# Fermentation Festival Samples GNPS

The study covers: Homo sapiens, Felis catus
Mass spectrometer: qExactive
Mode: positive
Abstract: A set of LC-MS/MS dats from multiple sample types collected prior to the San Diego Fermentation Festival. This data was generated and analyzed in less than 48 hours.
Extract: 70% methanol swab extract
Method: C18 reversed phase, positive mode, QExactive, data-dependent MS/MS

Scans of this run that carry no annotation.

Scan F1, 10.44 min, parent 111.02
110.0717 (355) 111.0564 (165) 111.0678 (243) 111.0918 (10000)

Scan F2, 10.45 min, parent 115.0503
115.0502 (3801) 115.0870 (1764) 115.0947 (10000) 115.1231 (1281)

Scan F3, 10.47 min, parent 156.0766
110.0714 (10000) 112.0871 (219) 114.0661 (1323) 115.0501 (248) 139.0740 (2302) 139.1224 (221) 156.0805 (1678)

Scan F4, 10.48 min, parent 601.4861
197.0115 (1478) 198.9904 (1125) 213.0062 (2986) 214.9856 (4119) 229.0011 (10000) 232.9954 (1759) 247.0119 (2305) 267.0890 (1130) 281.1050 (1140) 283.0847 (939)

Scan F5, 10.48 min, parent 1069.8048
147.1200 (5991) 229.0007 (10000) 267.0892 (3594) 281.1057 (3892) 325.0757 (4307) 409.1701 (3987) 433.2973 (7354) 434.3004 (4980) 601.4847 (5293) 602.4868 (5615)

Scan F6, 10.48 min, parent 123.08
123.0793 (10000) 123.0917 (8325) 123.1171 (381)

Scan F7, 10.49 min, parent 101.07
101.0349 (6289) 101.0713 (10000) 101.0792 (1322) 101.1076 (2306)

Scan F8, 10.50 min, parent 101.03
101.0348 (6025) 101.0713 (10000) 101.0791 (1482) 101.1076 (2510)

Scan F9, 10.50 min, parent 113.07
113.0711 (9385) 113.0837 (1555) 113.0903 (8594) 113.1073 (10000)

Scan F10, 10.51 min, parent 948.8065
213.0061 (2759) 214.9854 (2756) 229.0011 (10000) 247.0113 (2191) 254.9622 (2041) 254.9986 (1676) 281.1054 (1853) 325.0771 (2034) 601.4842 (5762) 769.6732 (6436)

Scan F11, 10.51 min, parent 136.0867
107.0604 (138) 109.0109 (159) 109.0763 (3066) 119.0602 (602) 121.0639 (133) 134.0582 (74) 136.0867 (10000)

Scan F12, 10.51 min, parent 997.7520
147.1197 (3391) 209.0474 (4080) 229.0012 (10000) 254.9619 (2937) 281.1047 (3352) 293.1408 (2832) 325.0764 (4939) 433.2981 (4194) 601.4824 (2969) 602.4873 (5303)

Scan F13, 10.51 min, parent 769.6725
197.0113 (1665) 198.9900 (1074) 213.0063 (2966) 214.9853 (4482) 229.0010 (10000) 230.9811 (1033) 232.9960 (1650) 247.0116 (1960) 267.0893 (753) 769.6725 (1268)

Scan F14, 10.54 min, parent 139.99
111.0917 (371) 112.0871 (233) 116.9720 (10000) 122.0713 (3833) 123.0554 (470) 123.0919 (1304) 139.9877 (432)

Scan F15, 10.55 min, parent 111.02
110.0715 (462) 111.0442 (109) 111.0555 (110) 111.0678 (269) 111.0918 (10000)

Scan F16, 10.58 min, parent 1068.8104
147.1197 (3218) 214.9859 (2573) 229.0011 (9956) 267.0899 (2505) 281.1047 (3069) 299.0783 (2539) 325.0756 (4189) 409.1703 (3193) 433.2972 (10000) 601.4838 (8774)

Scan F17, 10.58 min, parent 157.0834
111.0914 (256) 115.9642 (10000) 118.9798 (238) 121.1019 (240) 133.9745 (1470) 139.1117 (406) 157.0836 (5103)

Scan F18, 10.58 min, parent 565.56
281.2944 (1667) 282.2467 (208) 282.2785 (8784) 299.3042 (1227) 309.3258 (1946) 310.3096 (10000) 327.3351 (656)

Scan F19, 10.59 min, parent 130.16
112.9669 (348) 113.0707 (242) 113.1066 (186) 113.9638 (3455) 130.1589 (10000)

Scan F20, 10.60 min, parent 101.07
101.0348 (6460) 101.0713 (10000) 101.0792 (1571) 101.1076 (2654)

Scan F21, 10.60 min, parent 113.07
112.8462 (243) 113.0596 (1772) 113.0712 (8545) 113.0835 (1436) 113.0902 (9233) 113.1074 (10000)

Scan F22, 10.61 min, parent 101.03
101.0348 (6606) 101.0713 (10000) 101.0792 (1334) 101.1076 (2522)

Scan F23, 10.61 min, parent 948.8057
213.0060 (3101) 214.9853 (3040) 229.0010 (10000) 247.0116 (2494) 254.9622 (2656) 254.9989 (1910) 281.1045 (2045) 325.0767 (2520) 601.4846 (6704) 769.6729 (7710)

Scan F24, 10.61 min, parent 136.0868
104.1172 (108) 107.0608 (156) 108.0559 (115) 109.0106 (169) 109.0763 (2765) 119.0603 (583) 136.0867 (10000)

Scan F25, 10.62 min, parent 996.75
147.1196 (4895) 209.0475 (3440) 229.0011 (10000) 281.1049 (3406) 293.1411 (3882) 325.0769 (6138) 339.0920 (3567) 409.1708 (4307) 433.2963 (6748) 601.4849 (8081)

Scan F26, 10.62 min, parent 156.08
110.0714 (10000) 114.0659 (1825) 138.1021 (237) 139.0741 (2822) 156.0791 (1317)

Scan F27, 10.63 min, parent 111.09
110.0714 (478) 111.0443 (51) 111.0555 (128) 111.0676 (210) 111.0918 (10000)

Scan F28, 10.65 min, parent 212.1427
120.0807 (2830) 170.1900 (565) 181.1012 (3325) 181.1149 (418) 212.1429 (10000)

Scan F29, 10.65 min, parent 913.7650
240.9830 (7603) 254.9622 (10000) 254.9982 (7349) 256.9781 (3560) 268.9781 (4224) 270.9937 (3596) 272.9726 (2023) 274.9886 (2837) 325.0765 (6279) 339.0922 (2333)

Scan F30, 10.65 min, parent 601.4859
197.0112 (1863) 198.9908 (953) 213.0059 (3276) 214.9855 (3823) 229.0010 (10000) 232.9963 (1550) 247.0113 (2217) 267.0889 (1440) 281.1046 (878) 283.0839 (995)

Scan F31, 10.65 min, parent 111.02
110.0714 (450) 111.0440 (58) 111.0554 (170) 111.0677 (242) 111.0918 (10000)

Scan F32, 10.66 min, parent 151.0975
105.0698 (193) 107.0605 (256) 107.0858 (434) 109.0761 (743) 109.1011 (210) 110.0714 (4314) 111.0793 (6982) 124.0869 (1309) 134.0712 (1080) 151.0976 (10000)

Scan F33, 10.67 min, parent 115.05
115.0503 (3459) 115.0870 (1890) 115.0947 (10000) 115.1228 (1130)

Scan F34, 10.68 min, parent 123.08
108.1057 (191) 123.0794 (10000)

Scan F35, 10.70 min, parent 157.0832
111.0749 (307) 111.0918 (356) 115.9642 (10000) 116.9716 (241) 133.9745 (2117) 139.0761 (294) 139.1109 (306) 157.0838 (4351)

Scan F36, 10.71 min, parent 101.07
101.0348 (6479) 101.0712 (10000) 101.0791 (1589) 101.1076 (2534)

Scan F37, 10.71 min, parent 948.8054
213.0061 (3176) 214.9853 (3042) 229.0009 (10000) 247.0110 (2361) 254.9626 (1698) 254.9982 (1934) 281.1048 (1768) 325.0760 (1979) 601.4844 (7007) 769.6720 (7456)

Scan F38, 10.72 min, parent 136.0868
107.0606 (133) 108.0556 (112) 109.0106 (153) 109.0763 (2819) 110.0608 (79) 115.8534 (81) 119.0604 (683) 121.0631 (114) 121.0885 (101) 136.0867 (10000)

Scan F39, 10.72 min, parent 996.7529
147.1197 (4282) 209.0476 (4363) 229.0010 (10000) 281.1048 (4172) 293.1408 (4487) 325.0764 (5776) 339.0921 (2917) 409.1698 (4194) 433.2976 (5161) 601.4844 (8438)

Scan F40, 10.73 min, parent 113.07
108.0123 (350) 113.0713 (10000)

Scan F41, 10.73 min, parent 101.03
101.0349 (6309) 101.0713 (10000) 101.0792 (1595) 101.1076 (2283)

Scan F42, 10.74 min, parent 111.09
110.0715 (483) 111.0442 (117) 111.0553 (126) 111.0677 (199) 111.0918 (10000)

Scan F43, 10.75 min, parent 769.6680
197.0113 (1415) 198.9906 (827) 213.0061 (2654) 214.9855 (3826) 229.0011 (10000) 230.9802 (618) 232.9962 (1362) 247.0117 (1583) 248.9903 (1047) 769.6672 (1113)

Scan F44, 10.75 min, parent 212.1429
120.0809 (2236) 181.1010 (2539) 212.1430 (10000)

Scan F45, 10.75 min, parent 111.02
110.0715 (428) 111.0442 (54) 111.0553 (135) 111.0678 (267) 111.0918 (10000)

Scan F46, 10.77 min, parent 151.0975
107.0857 (419) 109.0648 (201) 109.0763 (792) 110.0715 (4231) 111.0793 (6938) 124.0870 (1218) 134.0713 (1068) 151.0976 (10000)

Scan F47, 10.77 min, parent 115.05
115.0503 (4368) 115.0868 (1924) 115.0947 (10000) 115.1231 (1248)

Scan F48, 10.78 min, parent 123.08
123.0793 (10000) 123.0917 (6479) 123.1172 (535)

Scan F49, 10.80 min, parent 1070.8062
147.1198 (3098) 214.9849 (2847) 229.0009 (10000) 267.0888 (2979) 281.1053 (3745) 325.0752 (3921) 339.0921 (2742) 433.2976 (8218) 434.2998 (2612) 601.4868 (4480)

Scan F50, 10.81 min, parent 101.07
101.0349 (6665) 101.0713 (10000) 101.0792 (1321) 101.1076 (3193)

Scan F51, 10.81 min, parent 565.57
281.2945 (2089) 282.2469 (291) 282.2784 (9219) 299.3040 (1407) 309.3257 (2305) 310.3095 (10000) 327.3357 (1553)

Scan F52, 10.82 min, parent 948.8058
197.0113 (1877) 213.0059 (3533) 214.9855 (3252) 229.0010 (10000) 247.0115 (2159) 254.9619 (2258) 254.9991 (1892) 325.0761 (2185) 601.4853 (6450) 769.6721 (7378)

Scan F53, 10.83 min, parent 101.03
101.0348 (5454) 101.0712 (10000) 101.1077 (2164)

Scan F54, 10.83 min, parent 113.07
113.0596 (1257) 113.0712 (7695) 113.0904 (8301) 113.1074 (10000)

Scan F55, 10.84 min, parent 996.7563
147.1197 (5645) 209.0479 (4226) 229.0008 (10000) 281.1050 (4202) 293.1411 (4653) 325.0760 (6187) 339.0928 (3730) 409.1698 (3921) 433.2977 (7520) 601.4857 (8564)

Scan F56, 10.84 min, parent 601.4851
197.0116 (1661) 198.9910 (1211) 213.0063 (3210) 214.9853 (3850) 229.0011 (10000) 232.9963 (1554) 247.0119 (2324) 267.0901 (1410) 281.1045 (1031) 283.0834 (1002)

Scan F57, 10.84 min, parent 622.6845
254.2850 (3884) 282.3145 (9219) 296.3300 (10000) 464.5168 (6523) 468.5112 (2198) 492.5485 (3367) 494.5634 (2318) 510.5604 (9463) 520.5807 (2153) 534.5944 (3499)

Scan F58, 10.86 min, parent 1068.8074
147.1198 (4658) 213.0058 (2480) 229.0010 (10000) 281.1062 (4531) 325.0759 (5640) 339.0932 (3354) 409.1703 (3694) 433.2979 (9272) 493.2635 (2646) 601.4856 (8281)

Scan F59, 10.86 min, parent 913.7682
240.9828 (6919) 254.9624 (10000) 254.9984 (7886) 256.9781 (3994) 268.9780 (4812) 270.9938 (2849) 274.9890 (3159) 325.0766 (5454) 339.0926 (2869) 493.2648 (1874)

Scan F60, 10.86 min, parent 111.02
110.0716 (446) 111.0555 (144) 111.0676 (298) 111.0919 (10000)

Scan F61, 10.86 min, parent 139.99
111.0921 (286) 116.9720 (10000) 122.0713 (3721) 123.0553 (347) 123.0917 (954) 139.9876 (289)

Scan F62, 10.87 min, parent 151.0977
105.0703 (176) 107.0858 (394) 109.0763 (892) 110.0715 (4375) 111.0793 (7124) 124.0869 (1481) 133.1007 (189) 134.0710 (1089) 151.0976 (10000)

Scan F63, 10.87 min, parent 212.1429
117.8504 (404) 120.0808 (3447) 170.1908 (479) 181.1008 (3994) 186.8023 (531) 197.1320 (465) 212.1429 (10000)

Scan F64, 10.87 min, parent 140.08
111.0917 (294) 112.0871 (214) 116.9720 (10000) 122.0713 (3306) 123.0554 (461) 123.0916 (1110) 140.0816 (5889)

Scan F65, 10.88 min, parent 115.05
114.9586 (344) 115.0502 (5303) 115.0752 (1614) 115.0872 (1995) 115.0947 (10000) 115.1230 (1625)

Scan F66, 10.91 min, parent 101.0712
101.0348 (6338) 101.0713 (10000) 101.0792 (1757) 101.1076 (2101)

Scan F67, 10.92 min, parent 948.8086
197.0112 (1520) 213.0060 (2673) 214.9855 (2698) 229.0010 (10000) 247.0114 (1799) 254.9621 (1881) 281.1047 (1605) 325.0771 (1993) 601.4848 (5811) 769.6722 (6069)

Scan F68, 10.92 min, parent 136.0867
107.0609 (122) 109.0108 (247) 109.0762 (3044) 119.0604 (865) 136.0867 (10000)

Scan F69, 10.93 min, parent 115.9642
106.2720 (1949) 115.9642 (10000)

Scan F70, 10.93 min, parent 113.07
113.0598 (1543) 113.0712 (8721) 113.0837 (1781) 113.0902 (8682) 113.1075 (10000)

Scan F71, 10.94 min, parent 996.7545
147.1199 (5156) 209.0477 (3994) 214.9854 (2964) 229.0011 (10000) 281.1049 (3640) 293.1416 (4233) 325.0762 (6934) 409.1706 (3936) 433.2982 (7021) 601.4846 (9736)

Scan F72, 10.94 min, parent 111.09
110.0716 (509) 111.0443 (91) 111.0554 (117) 111.0675 (234) 111.0919 (10000)

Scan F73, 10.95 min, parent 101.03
101.0349 (5625) 101.0713 (10000) 101.0793 (1486) 101.1076 (2366)

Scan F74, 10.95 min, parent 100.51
100.0396 (315) 100.0508 (1246) 100.0760 (10000) 100.1127 (603)

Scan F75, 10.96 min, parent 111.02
102.9564 (10000)

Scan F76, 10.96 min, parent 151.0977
105.0699 (171) 107.0859 (401) 109.0762 (801) 109.1013 (169) 110.0715 (4414) 111.0793 (6489) 124.0870 (1360) 133.1012 (189) 134.0712 (1073) 151.0976 (10000)

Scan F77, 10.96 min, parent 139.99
111.0920 (281) 116.9720 (10000) 122.0713 (3169) 123.0553 (393) 123.0916 (959) 139.9877 (311)

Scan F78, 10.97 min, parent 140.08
111.0919 (241) 116.9721 (10000) 122.0713 (3499) 123.0553 (466) 123.0918 (1012) 140.0817 (5713)

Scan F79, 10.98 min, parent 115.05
115.0503 (5957) 115.0760 (1709) 115.0869 (2859) 115.0950 (10000) 115.1230 (750)

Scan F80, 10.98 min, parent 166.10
115.9642 (1182) 116.9721 (311) 124.0870 (10000) 125.0710 (808) 125.0822 (333) 125.0905 (240) 142.9667 (2094) 148.1117 (354) 166.0973 (4429)

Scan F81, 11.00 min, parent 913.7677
240.9831 (5947) 254.9623 (10000) 254.9982 (5918) 256.9783 (3154) 268.9781 (4570) 270.9935 (3044) 272.9728 (1851) 274.9886 (2258) 325.0766 (4309) 493.2627 (1674)

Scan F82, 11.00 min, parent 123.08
122.4732 (202) 123.0793 (10000) 123.0917 (6797) 123.1165 (402)

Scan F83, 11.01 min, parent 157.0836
115.9642 (10000) 133.9745 (2190) 139.1113 (281) 157.0838 (2477)

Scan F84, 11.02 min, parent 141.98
100.0508 (10000) 100.0872 (1505) 100.9571 (1367) 101.0713 (277) 112.0872 (447) 113.9637 (1692) 118.9674 (9170) 125.1073 (743) 131.9739 (293) 141.9840 (221)

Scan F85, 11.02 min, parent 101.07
101.0349 (6777) 101.0713 (10000) 101.0792 (1752) 101.1076 (2311) 101.1149 (355)

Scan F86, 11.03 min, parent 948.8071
213.0060 (2859) 214.9855 (3162) 229.0010 (10000) 247.0117 (2137) 254.9620 (2009) 254.9989 (1920) 281.1051 (1974) 325.0764 (2261) 601.4851 (6519) 769.6722 (6924)

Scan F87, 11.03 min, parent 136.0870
107.0604 (321) 109.0111 (134) 109.0763 (2556) 119.0604 (621) 121.0643 (161) 136.0868 (10000)

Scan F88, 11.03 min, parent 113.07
101.0023 (282) 113.0713 (10000)

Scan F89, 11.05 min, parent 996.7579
147.1199 (5796) 209.0475 (3506) 229.0013 (9644) 281.1046 (3621) 293.1421 (4263) 325.0765 (6504) 339.0925 (4180) 409.1695 (3376) 433.2977 (6104) 601.4850 (10000)

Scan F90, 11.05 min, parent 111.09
110.0713 (446) 111.0557 (78) 111.0676 (170) 111.0918 (10000)

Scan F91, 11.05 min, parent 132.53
100.0140 (770) 101.0114 (551) 105.0703 (620) 112.0357 (561) 113.9639 (701) 115.9642 (902) 116.9724 (545) 117.9596 (10000) 118.9675 (2076)

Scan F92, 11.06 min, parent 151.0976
107.0610 (167) 107.0858 (384) 109.0762 (675) 110.0715 (4333) 111.0793 (6675) 124.0870 (1190) 133.1013 (187) 134.0713 (982) 151.0976 (10000)

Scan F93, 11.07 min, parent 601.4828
197.0111 (1210) 198.9911 (973) 213.0061 (3567) 214.9855 (3770) 229.0012 (10000) 230.9801 (884) 232.9960 (1548) 247.0114 (2236) 267.0891 (1166) 281.1057 (904)

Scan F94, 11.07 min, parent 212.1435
120.0809 (3462) 149.8738 (409) 170.1901 (578) 181.1012 (2681) 194.2041 (460) 195.1209 (457) 197.1315 (609) 212.1430 (10000)

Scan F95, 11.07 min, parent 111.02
110.0717 (591) 111.0444 (66) 111.0556 (164) 111.0678 (300) 111.0919 (10000)

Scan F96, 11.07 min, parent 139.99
116.9721 (10000) 122.0714 (3025) 123.0554 (258) 123.0917 (847)

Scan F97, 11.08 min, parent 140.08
111.0918 (319) 112.0871 (238) 116.9721 (10000) 122.0714 (3455) 123.0553 (440) 123.0918 (840) 140.0817 (5928)

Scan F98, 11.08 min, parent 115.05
115.0501 (6914) 115.0754 (2281) 115.0868 (2458) 115.0949 (10000) 115.1229 (1805)

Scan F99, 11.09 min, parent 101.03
101.0349 (6577) 101.0713 (10000) 101.0793 (1543) 101.1077 (2439)

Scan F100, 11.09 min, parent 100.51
100.0399 (146) 100.0508 (1061) 100.0760 (10000) 100.1126 (584) 100.9573 (97)
